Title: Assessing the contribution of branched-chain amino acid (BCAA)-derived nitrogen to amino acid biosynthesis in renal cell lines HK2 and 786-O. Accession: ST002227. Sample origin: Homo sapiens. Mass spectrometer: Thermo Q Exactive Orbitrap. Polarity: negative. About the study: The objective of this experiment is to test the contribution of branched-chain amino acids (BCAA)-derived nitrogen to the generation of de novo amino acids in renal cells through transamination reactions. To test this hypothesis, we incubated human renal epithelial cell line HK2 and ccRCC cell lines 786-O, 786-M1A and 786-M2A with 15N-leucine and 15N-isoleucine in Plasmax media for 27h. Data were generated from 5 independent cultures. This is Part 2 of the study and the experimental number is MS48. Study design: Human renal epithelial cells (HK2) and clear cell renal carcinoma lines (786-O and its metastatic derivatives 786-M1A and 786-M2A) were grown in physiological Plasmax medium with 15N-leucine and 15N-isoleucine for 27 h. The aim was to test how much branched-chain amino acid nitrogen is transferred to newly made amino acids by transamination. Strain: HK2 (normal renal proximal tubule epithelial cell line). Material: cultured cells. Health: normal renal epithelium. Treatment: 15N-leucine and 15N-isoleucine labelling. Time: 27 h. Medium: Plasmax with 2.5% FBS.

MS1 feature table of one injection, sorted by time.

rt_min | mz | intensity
17.39 | 288.886 | 2.5e5
17.39 | 306.921 | 2.1e5
17.39 | 141.981 | 2.1e5
17.41 | 262.907 | 1.1e6
17.41 | 394.850 | 1.0e6
17.41 | 344.876 | 9.0e5
17.41 | 211.952 | 6.0e5
17.41 | 436.843 | 4.4e5
17.41 | 370.871 | 4.0e5
17.41 | 359.891 | 3.9e5
17.41 | 187.955 | 3.4e5
17.41 | 162.937 | 3.2e5
17.41 | 274.925 | 2.9e5
17.41 | 396.860 | 2.8e5
17.41 | 199.955 | 2.3e5
17.41 | 100.974 | 2.1e5
17.41 | 344.899 | 1.4e5
17.41 | 258.908 | 1.3e5
17.43 | 237.931 | 1.0e6
17.43 | 164.977 | 6.4e5
17.43 | 99.006 | 5.8e5
17.43 | 123.970 | 4.3e5
17.43 | 124.971 | 4.0e5
17.43 | 500.814 | 4.0e5
17.43 | 180.926 | 3.2e5
17.43 | 138.998 | 3.0e5
17.43 | 551.323 | 2.8e5
17.43 | 595.816 | 2.7e5
17.43 | 246.897 | 2.2e5
17.43 | 286.924 | 1.2e5
17.43 | 271.945 | 1.0e5
17.43 | 91.996 | 7.7e4
17.45 | 273.924 | 6.3e5
17.45 | 522.862 | 6.0e5
17.45 | 400.889 | 5.8e5
17.45 | 82.974 | 4.8e5
17.45 | 100.981 | 4.0e5
17.45 | 602.306 | 3.7e5
17.45 | 503.823 | 3.5e5
17.45 | 372.893 | 2.7e5
17.45 | 340.908 | 2.6e5
17.45 | 363.885 | 2.4e5
17.47 | 228.922 | 1.1e6
17.47 | 364.872 | 1.0e6
17.47 | 102.990 | 7.9e5
17.47 | 686.275 | 7.6e5
17.47 | 696.778 | 7.2e5
17.47 | 462.867 | 6.4e5
17.47 | 228.957 | 6.3e5
17.47 | 186.971 | 6.3e5
17.47 | 739.257 | 5.8e5
17.47 | 683.437 | 5.7e5
17.47 | 674.795 | 4.9e5
17.47 | 663.804 | 4.7e5
17.47 | 431.867 | 4.7e5
17.47 | 556.804 | 4.4e5
17.47 | 228.916 | 3.9e5
17.47 | 376.887 | 3.3e5
17.47 | 400.950 | 2.9e5
17.47 | 400.831 | 2.8e5
17.47 | 122.962 | 2.7e5
17.47 | 88.040 | 2.5e5
17.47 | 465.854 | 1.7e5
17.47 | 379.888 | 1.5e5
17.47 | 294.955 | 1.5e5
17.47 | 81.991 | 1.3e5
17.47 | 286.889 | 1.2e5
17.49 | 560.315 | 1.1e6
17.49 | 633.292 | 8.2e5
17.49 | 621.813 | 7.7e5
17.49 | 388.886 | 5.8e5
17.49 | 450.841 | 5.4e5
17.49 | 580.311 | 4.7e5
17.49 | 454.351 | 4.4e5
17.49 | 165.973 | 3.5e5
17.49 | 508.849 | 3.3e5
17.49 | 576.801 | 2.8e5
17.49 | 470.837 | 2.8e5
17.49 | 323.904 | 2.7e5
17.49 | 629.781 | 1.6e5
17.49 | 115.001 | 8.7e4
17.52 | 643.795 | 1.1e6
17.52 | 707.768 | 1.0e6
17.52 | 568.831 | 9.8e5
17.52 | 84.990 | 8.8e5
17.52 | 489.852 | 8.4e5
17.52 | 100.001 | 8.4e5
17.52 | 311.891 | 8.3e5
17.52 | 303.908 | 7.3e5
17.52 | 719.261 | 7.2e5
17.52 | 417.855 | 6.6e5
17.52 | 408.882 | 5.8e5
17.52 | 555.824 | 5.6e5
17.52 | 183.983 | 5.4e5
17.52 | 128.980 | 4.6e5
17.52 | 399.883 | 3.9e5
17.52 | 732.090 | 3.9e5
17.52 | 293.919 | 3.8e5
17.52 | 180.970 | 3.0e5
17.52 | 205.965 | 3.0e5
17.52 | 227.947 | 2.9e5
17.52 | 271.937 | 2.9e5
17.54 | 397.859 | 9.4e5
17.54 | 162.967 | 9.0e5
17.54 | 295.404 | 8.4e5
17.54 | 291.894 | 7.9e5
17.54 | 537.831 | 6.2e5
17.54 | 574.818 | 5.6e5
17.54 | 610.823 | 4.7e5
17.54 | 230.947 | 4.6e5
17.54 | 383.888 | 4.2e5
17.54 | 495.840 | 4.0e5
17.54 | 534.814 | 3.7e5
17.54 | 191.950 | 3.5e5
17.54 | 480.851 | 3.1e5
17.54 | 381.879 | 3.0e5
17.54 | 100.219 | 3.0e5
17.54 | 124.983 | 2.8e5
17.54 | 694.262 | 1.6e5
17.54 | 568.301 | 1.2e5
17.56 | 662.773 | 1.1e6
17.56 | 162.952 | 9.9e5
17.56 | 250.939 | 9.1e5
17.56 | 188.930 | 5.6e5
17.56 | 588.834 | 5.4e5
17.56 | 122.963 | 3.7e5
17.56 | 290.932 | 3.1e5
17.56 | 244.962 | 2.9e5
17.56 | 315.401 | 2.8e5
17.56 | 83.726 | 2.6e5
17.56 | 311.930 | 1.4e5
17.56 | 139.994 | 1.1e5
17.58 | 167.960 | 9.3e5
17.58 | 168.961 | 6.2e5
17.58 | 609.790 | 6.1e5
17.58 | 355.901 | 5.2e5
17.58 | 746.743 | 4.5e5
17.58 | 253.926 | 3.4e5
17.58 | 416.869 | 3.2e5
17.58 | 142.996 | 2.8e5
17.58 | 652.814 | 2.8e5
17.58 | 134.972 | 1.5e5
17.58 | 142.982 | 1.4e5
17.60 | 168.972 | 1.0e6
17.60 | 101.989 | 8.5e5
17.60 | 150.962 | 8.4e5
17.60 | 162.954 | 7.8e5
17.60 | 162.980 | 5.1e5
17.60 | 392.880 | 4.8e5
17.60 | 228.967 | 4.0e5
17.60 | 405.847 | 4.0e5
17.60 | 162.940 | 3.4e5
17.60 | 100.996 | 3.4e5
17.60 | 641.280 | 3.2e5
17.60 | 188.965 | 2.0e5
17.60 | 704.764 | 1.3e5
17.62 | 185.971 | 1.0e6
17.62 | 606.787 | 9.2e5
17.62 | 587.795 | 8.5e5
17.62 | 302.890 | 7.9e5
17.62 | 681.751 | 7.5e5
17.62 | 670.759 | 6.6e5
17.62 | 595.783 | 6.1e5
17.62 | 498.844 | 3.6e5
17.62 | 712.750 | 3.6e5
17.62 | 621.283 | 3.0e5
17.62 | 590.792 | 1.3e5
17.62 | 109.986 | 9.1e4
17.64 | 409.356 | 8.9e5
17.64 | 575.788 | 6.4e5
17.64 | 701.747 | 5.8e5
17.64 | 484.829 | 4.0e5
17.64 | 418.856 | 3.8e5
17.64 | 342.882 | 3.6e5
17.64 | 584.806 | 3.4e5
17.64 | 656.753 | 3.4e5
17.64 | 399.862 | 3.2e5
17.64 | 617.776 | 2.8e5
17.64 | 542.804 | 2.2e5
17.64 | 439.854 | 2.1e5
17.64 | 618.808 | 1.8e5
17.64 | 364.360 | 1.2e5
17.66 | 359.870 | 1.0e6
17.66 | 469.823 | 8.1e5
17.66 | 356.374 | 7.3e5
17.66 | 684.735 | 7.2e5
17.66 | 648.766 | 6.5e5
17.66 | 286.916 | 6.3e5
17.66 | 378.864 | 5.6e5
17.66 | 376.370 | 5.4e5
17.66 | 465.833 | 5.4e5
17.66 | 636.756 | 5.3e5
17.66 | 253.905 | 5.2e5
17.66 | 603.769 | 4.6e5
17.66 | 432.872 | 4.6e5
17.66 | 417.342 | 4.2e5
17.66 | 709.735 | 4.1e5
17.66 | 583.774 | 4.1e5
17.66 | 505.826 | 4.1e5
17.66 | 689.738 | 3.9e5
17.66 | 742.720 | 3.6e5
17.66 | 478.841 | 3.2e5
17.66 | 591.761 | 3.0e5
17.66 | 678.746 | 2.8e5
17.66 | 514.817 | 2.6e5
17.66 | 697.724 | 2.3e5
17.69 | 293.898 | 1.1e6
17.69 | 100.988 | 7.0e5
17.69 | 272.900 | 6.8e5
17.69 | 326.908 | 6.5e5
17.69 | 456.858 | 6.3e5
17.69 | 187.934 | 5.9e5
17.69 | 138.019 | 5.4e5
17.69 | 477.810 | 4.3e5
17.69 | 686.733 | 3.5e5
17.69 | 158.943 | 3.4e5
17.69 | 638.735 | 3.4e5
17.69 | 415.836 | 2.6e5
17.69 | 611.756 | 2.4e5
17.69 | 600.780 | 2.4e5
17.69 | 625.765 | 2.4e5
17.69 | 425.329 | 2.1e5
17.69 | 81.015 | 1.8e5
17.71 | 312.894 | 7.3e5
17.71 | 622.762 | 6.8e5
17.71 | 84.009 | 6.8e5
17.71 | 580.768 | 4.4e5
17.71 | 700.709 | 3.4e5
17.71 | 82.974 | 3.3e5
17.71 | 556.751 | 3.2e5
17.71 | 220.944 | 3.1e5
17.71 | 372.859 | 2.6e5
17.71 | 134.047 | 2.2e5
17.71 | 162.982 | 2.1e5
17.71 | 299.881 | 2.1e5
17.71 | 485.797 | 1.8e5
17.71 | 262.915 | 1.6e5
17.71 | 360.850 | 1.5e5
17.71 | 706.742 | 9.7e4
17.71 | 500.804 | 8.0e4
17.73 | 266.913 | 9.2e5
17.73 | 660.717 | 8.7e5
17.73 | 594.745 | 7.3e5
17.73 | 388.851 | 7.2e5
17.73 | 371.846 | 6.8e5
17.73 | 474.805 | 6.5e5
17.73 | 391.842 | 4.8e5
17.73 | 161.957 | 3.9e5
17.73 | 518.795 | 3.4e5
17.73 | 166.936 | 2.9e5
17.73 | 676.691 | 2.6e5
17.73 | 548.744 | 2.4e5
17.73 | 269.879 | 1.9e5
17.73 | 184.946 | 1.8e5
17.73 | 413.833 | 1.8e5
17.73 | 494.814 | 1.7e5
17.73 | 306.896 | 1.5e5
17.73 | 425.841 | 1.4e5
17.73 | 300.871 | 1.3e5
17.73 | 652.730 | 1.0e5
17.75 | 488.781 | 9.1e5
17.75 | 410.834 | 8.8e5
17.75 | 532.771 | 8.4e5
17.75 | 320.843 | 6.7e5
17.75 | 282.887 | 5.8e5
17.75 | 206.928 | 5.2e5
17.75 | 344.861 | 4.9e5
17.75 | 202.939 | 4.7e5
17.75 | 426.808 | 4.2e5
17.75 | 464.762 | 4.0e5
17.75 | 344.822 | 3.9e5
17.75 | 384.815 | 3.7e5
17.75 | 472.832 | 3.5e5
17.75 | 570.726 | 3.2e5
17.75 | 375.843 | 3.2e5
17.75 | 309.872 | 2.8e5
17.75 | 481.808 | 2.3e5
17.75 | 288.874 | 2.3e5
17.75 | 450.816 | 2.3e5
17.75 | 266.928 | 2.2e5
17.75 | 610.719 | 2.1e5
17.75 | 596.743 | 1.7e5
17.75 | 280.881 | 1.7e5
17.75 | 654.708 | 1.7e5
17.75 | 158.950 | 1.5e5
17.75 | 394.838 | 1.5e5
17.75 | 196.905 | 1.5e5
17.75 | 521.799 | 1.4e5
17.75 | 386.846 | 7.0e4
17.75 | 85.986 | 6.3e4
17.77 | 194.907 | 7.4e5
17.77 | 140.939 | 5.1e5
17.77 | 141.973 | 4.3e5
17.77 | 278.881 | 4.3e5
17.77 | 404.825 | 3.7e5
17.77 | 306.867 | 3.3e5
17.77 | 97.984 | 2.6e5
17.77 | 238.897 | 2.5e5
17.77 | 204.902 | 2.4e5
17.77 | 398.791 | 2.2e5
17.77 | 278.851 | 2.1e5
17.77 | 100.976 | 2.1e5
17.77 | 504.755 | 1.9e5
17.77 | 534.769 | 1.9e5
17.77 | 440.801 | 1.8e5
17.77 | 119.001 | 1.8e5
17.77 | 328.867 | 1.7e5
17.77 | 174.917 | 1.5e5
17.77 | 206.945 | 1.4e5
17.77 | 232.924 | 1.3e5
17.77 | 390.849 | 9.9e4
17.77 | 441.815 | 5.7e4
17.79 | 236.860 | 7.2e5
17.79 | 154.915 | 5.0e5
17.79 | 344.852 | 4.3e5
17.79 | 240.889 | 2.6e5
17.79 | 180.951 | 2.4e5
17.79 | 490.779 | 2.3e5
17.79 | 218.926 | 2.3e5
17.79 | 200.903 | 2.0e5
17.79 | 134.061 | 1.9e5
17.79 | 238.859 | 1.3e5
17.79 | 204.942 | 1.2e5
17.79 | 702.707 | 1.2e5
17.79 | 204.882 | 1.1e5
17.79 | 572.725 | 1.0e5
17.79 | 286.896 | 8.5e4
17.79 | 177.931 | 6.0e4
17.81 | 276.853 | 8.9e5
17.81 | 216.915 | 3.1e5
17.81 | 100.964 | 1.8e5
17.81 | 200.957 | 1.8e5
17.81 | 358.798 | 1.5e5
17.81 | 379.833 | 1.2e5
17.81 | 322.841 | 1.2e5
17.81 | 420.798 | 1.1e5
17.81 | 122.962 | 1.0e5
17.81 | 116.964 | 9.9e4
17.81 | 466.760 | 9.9e4
17.81 | 298.861 | 9.0e4
17.83 | 260.905 | 2.0e5
17.83 | 410.822 | 1.8e5
17.83 | 198.962 | 1.7e5
17.83 | 194.868 | 1.7e5
17.83 | 201.945 | 1.6e5
17.83 | 196.866 | 1.5e5
17.83 | 222.890 | 1.1e5
17.83 | 114.980 | 1.0e5
17.83 | 123.980 | 9.9e4
17.83 | 320.833 | 9.6e4
17.83 | 202.945 | 8.9e4
17.83 | 493.783 | 8.7e4
17.83 | 550.742 | 7.9e4
17.86 | 162.947 | 4.3e5
17.86 | 125.899 | 2.1e5
17.86 | 322.870 | 1.2e5
17.86 | 466.789 | 1.1e5
17.86 | 183.965 | 1.1e5
17.86 | 216.931 | 9.1e4
17.86 | 205.935 | 7.4e4
17.86 | 296.855 | 6.3e4
17.88 | 100.981 | 1.8e5
17.88 | 282.902 | 1.1e5
17.88 | 118.918 | 9.9e4
17.88 | 114.936 | 8.8e4
17.88 | 254.862 | 8.6e4
17.90 | 94.993 | 7.4e5
17.90 | 172.916 | 5.6e5
17.90 | 100.989 | 2.2e5
17.90 | 140.945 | 6.3e4
17.92 | 238.888 | 6.5e5
17.92 | 100.982 | 1.9e5
17.92 | 117.954 | 9.0e4
17.92 | 219.164 | 8.4e4
17.92 | 134.973 | 6.9e4
17.96 | 76.970 | 1.7e5
17.96 | 505.987 | 5.9e4
17.98 | 118.951 | 1.5e5
17.98 | 136.962 | 1.3e5
17.98 | 100.996 | 1.0e5
18.00 | 116.928 | 4.7e5
18.03 | 125.900 | 2.1e5
18.03 | 180.957 | 1.7e5
18.05 | 123.902 | 6.3e5
18.05 | 100.990 | 9.0e4
18.07 | 78.959 | 1.2e5
18.09 | 105.936 | 8.5e5
18.09 | 107.934 | 4.2e5
18.11 | 121.029 | 6.4e5
18.11 | 118.009 | 9.8e4
18.11 | 150.962 | 9.2e4
18.11 | 178.975 | 6.3e4
18.15 | 96.988 | 3.6e5
18.15 | 100.996 | 7.7e4
18.17 | 130.963 | 7.1e4
18.19 | 120.972 | 2.2e5
18.21 | 98.024 | 2.6e5
18.21 | 125.900 | 2.2e5
18.21 | 200.932 | 1.0e5
18.24 | 80.965 | 1.7e5
